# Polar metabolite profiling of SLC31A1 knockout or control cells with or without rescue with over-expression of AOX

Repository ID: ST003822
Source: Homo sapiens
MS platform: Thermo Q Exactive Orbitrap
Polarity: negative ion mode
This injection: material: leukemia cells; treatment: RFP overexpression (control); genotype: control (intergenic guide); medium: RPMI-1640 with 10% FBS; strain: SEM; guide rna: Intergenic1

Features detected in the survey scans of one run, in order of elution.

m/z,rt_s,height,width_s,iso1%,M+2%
369.386,1077,7.3e4,12,-,-
571.822,1078,2.5e5,18,-,-
294.877,1078,1.5e5,28,-,-
466.859,1078,9.6e4,22,-,-
352.946,1078,8.8e4,12,-,-
277.925,1079,1.3e6,26,-,-
164.964,1079,9.2e5,34,-,-
719.768,1079,7.5e5,23,-,-
484.851,1079,7.0e5,22,-,-
548.829,1079,4.8e5,22,-,-
237.932,1079,4.6e5,27,-,-
789.744,1079,4.2e5,15,-,-
620.816,1079,3.4e5,17,-,-
865.733,1079,3.2e5,12,-,-
951.196,1079,2.5e5,7,-,-
96.977,1079,2.0e5,80,-,-
100.002,1079,1.8e5,23,-,-
349.390,1079,1.5e5,10,-,-
305.920,1079,1.4e5,8,-,-
587.853,1079,1.1e5,23,-,-
608.792,1079,1.0e5,4,-,-
400.659,1079,8.1e4,11,-,-
633.799,1080,3.9e5,21,-,-
400.814,1080,2.8e5,26,-,-
334.855,1080,2.5e5,28,-,-
400.912,1080,2.1e5,26,-,-
228.909,1080,2.0e5,28,-,-
294.860,1080,8.0e4,7,-,-
654.791,1080,6.0e5,18,-,-
295.406,1080,5.5e5,10,-,-
707.774,1080,2.2e5,9,-,-
81.991,1080,1.6e5,22,-,-
228.837,1080,1.6e5,8,-,-
85.030,1080,1.3e5,15,-,-
81.015,1080,1.0e5,10,-,-
667.287,1080,9.2e4,4,-,-
417.863,1080,7.9e4,6,-,-
408.884,1081,5.1e5,19,-,-
334.863,1081,2.1e5,16,-,-
334.930,1081,1.8e5,28,-,-
228.913,1081,1.7e5,15,-,-
661.452,1081,9.5e4,9,-,-
478.858,1081,8.1e4,19,-,-
453.851,1081,1.6e6,23,-,-
296.908,1081,8.6e5,25,-,-
205.974,1081,2.1e5,4,-,-
162.903,1081,2.0e5,7,-,-
73.978,1081,1.7e5,9,-,-
311.939,1081,1.7e5,26,-,-
188.956,1081,1.5e5,10,-,-
70.313,1081,1.4e5,4,-,-
771.257,1081,1.4e5,6,-,-
612.309,1081,1.0e5,7,-,-
832.746,1083,1.9e5,6,-,-
182.989,1083,1.8e5,6,-,-
555.825,1083,1.4e5,4,-,-
372.894,1083,1.4e5,19,-,-
102.990,1083,9.1e4,21,-,-
322.889,1083,8.8e4,6,-,-
284.959,1083,8.5e4,10,-,-
124.972,1084,2.8e5,19,-,-
162.905,1084,2.2e5,6,-,-
122.972,1084,1.9e5,7,-,-
266.929,1084,1.5e5,12,-,-
122.932,1084,1.1e5,15,-,-
91.639,1086,2.5e5,6,-,-
140.934,1086,1.1e5,6,-,-
108.046,1086,7.5e4,6,-,-
222.928,1086,6.7e4,8,-,-
127.004,1087,2.3e5,9,-,-
182.005,1087,1.0e5,12,-,-
229.966,1087,8.5e4,3,-,-
176.976,1087,7.5e4,6,-,-
248.973,1087,7.4e4,13,-,-
188.931,1089,1.9e5,6,-,-
122.025,1089,1.5e5,32,-,-
641.782,1089,6.9e4,7,-,-
461.838,1090,1.8e5,9,-,-
162.970,1090,1.8e5,9,-,-
905.697,1090,1.5e5,9,-,-
420.864,1090,8.8e4,4,-,-
199.955,1090,8.7e4,6,-,-
726.751,1092,3.0e5,13,-,-
832.716,1092,2.4e5,6,-,-
162.906,1092,1.6e5,10,-,-
830.054,1092,1.3e5,7,-,-
852.717,1092,1.3e5,7,-,-
865.377,1092,1.2e5,7,-,-
376.870,1092,1.2e5,9,-,-
794.733,1092,1.2e5,6,-,-
674.272,1092,9.2e4,9,57,-
246.930,1092,6.7e4,16,-,-
693.767,1093,3.3e5,9,-,-
355.873,1093,1.4e6,10,10,-
408.856,1093,1.3e6,12,14,-
673.770,1093,3.5e5,12,15,-
620.786,1093,3.4e5,9,19,-
779.735,1093,3.4e5,9,-,-
746.747,1093,3.1e5,9,-,-
640.783,1093,3.1e5,9,-,-
567.802,1093,1.9e5,10,-,-
799.731,1093,1.8e5,9,48,-
774.733,1093,1.3e5,7,-,-
893.687,1093,1.1e5,6,-,-
356.375,1093,9.7e4,14,-,-
376.372,1093,8.6e4,12,-,-
103.028,1093,7.1e4,10,-,-
497.861,1093,6.8e4,3,-,-
587.799,1094,1.5e5,12,12,-
522.806,1095,1.4e6,12,7,7
116.960,1095,1.2e6,6,-,-
628.774,1095,1.1e6,10,8,7
375.869,1095,9.3e5,12,-,-
562.801,1095,8.1e5,11,9,12
840.707,1095,6.1e5,10,-,-
734.739,1095,5.3e5,12,-,-
946.672,1095,4.3e5,7,-,-
269.901,1095,2.9e5,19,-,-
668.766,1095,2.8e5,12,13,23
415.859,1095,1.5e5,12,-,-
409.357,1095,1.4e5,10,-,-
293.899,1095,1.2e5,15,-,-
924.687,1095,1.2e5,6,-,-
500.824,1095,1.1e5,13,-,-
538.838,1095,9.8e4,10,-,-
469.824,1095,8.8e4,10,42,-
364.860,1095,7.9e4,10,-,-
359.871,1095,7.1e4,16,-,-
498.846,1096,9.8e4,9,-,-
754.737,1096,2.1e5,7,-,-
701.753,1096,1.9e5,9,-,-
648.770,1096,1.8e5,7,21,-
432.874,1096,1.7e5,15,-,-
575.790,1096,1.4e5,8,21,-
112.988,1096,1.2e5,6,-,-
378.866,1096,7.2e4,16,-,-
583.777,1096,7.2e4,13,30,-
162.904,1096,6.8e4,9,-,-
351.874,1097,1.6e5,12,-,-
656.756,1097,1.3e5,9,29,-
856.680,1098,2.7e5,10,-,-
681.757,1098,2.1e5,9,27,-
392.881,1098,1.9e5,15,-,-
288.896,1098,1.9e5,6,-,-
709.740,1098,1.3e5,10,-,-
795.709,1098,1.1e5,6,-,-
180.958,1098,7.0e4,15,-,-
101.989,1098,6.8e4,18,-,-
383.857,1099,2.7e5,9,19,-
326.909,1099,2.5e5,18,-,-
538.780,1099,7.4e5,14,5,15
284.899,1099,6.0e5,15,-,-
363.860,1099,4.4e5,10,-,-
644.748,1099,4.3e5,12,14,16
578.774,1099,4.1e5,13,9,17
750.715,1099,3.0e5,12,-,-
285.933,1099,2.9e5,19,-,-
352.869,1099,2.5e5,15,-,-
689.744,1099,1.9e5,7,31,-
636.760,1099,1.5e5,7,35,-
325.925,1099,1.4e5,18,-,-
684.742,1099,1.4e5,12,-,-
98.025,1099,1.3e5,18,-,-
603.773,1099,1.3e5,7,35,-
272.901,1099,1.2e5,21,-,-
591.763,1099,9.9e4,12,-,-
477.812,1099,9.3e4,9,44,-
516.799,1099,9.2e4,13,-,-
595.786,1099,8.6e4,10,43,-
448.847,1099,8.5e4,17,-,-
700.715,1099,8.4e4,21,-,-
514.820,1099,7.4e4,14,-,-
474.807,1100,1.3e5,15,-,-
424.829,1101,3.9e5,12,22,-
205.917,1101,2.2e5,24,-,-
206.918,1101,1.3e5,24,-,-
664.743,1101,1.2e5,6,30,-
978.618,1101,9.1e4,12,-,-
611.763,1101,8.8e4,10,-,-
778.698,1101,7.1e4,6,-,-
371.847,1102,1.9e5,14,32,-
391.842,1102,1.4e5,17,-,-
472.809,1102,9.1e5,17,-,-
286.917,1102,3.6e5,20,-,-
309.894,1102,2.4e5,16,-,-
697.732,1102,1.6e5,9,36,-
872.654,1102,1.5e5,40,-,-
652.734,1102,1.5e5,9,-,-
206.929,1102,1.1e5,23,-,-
556.754,1102,1.1e5,20,-,-
994.592,1102,1.0e5,29,-,-
485.798,1102,9.2e4,15,-,-
725.713,1102,9.0e4,15,-,-
672.730,1102,8.7e4,11,-,-
705.718,1102,7.9e4,38,-,-
300.873,1103,8.0e4,18,-,-
448.790,1104,7.0e5,21,-,-
246.904,1104,6.2e5,18,-,-
161.958,1104,4.3e5,27,-,-
554.756,1104,3.8e5,18,-,-
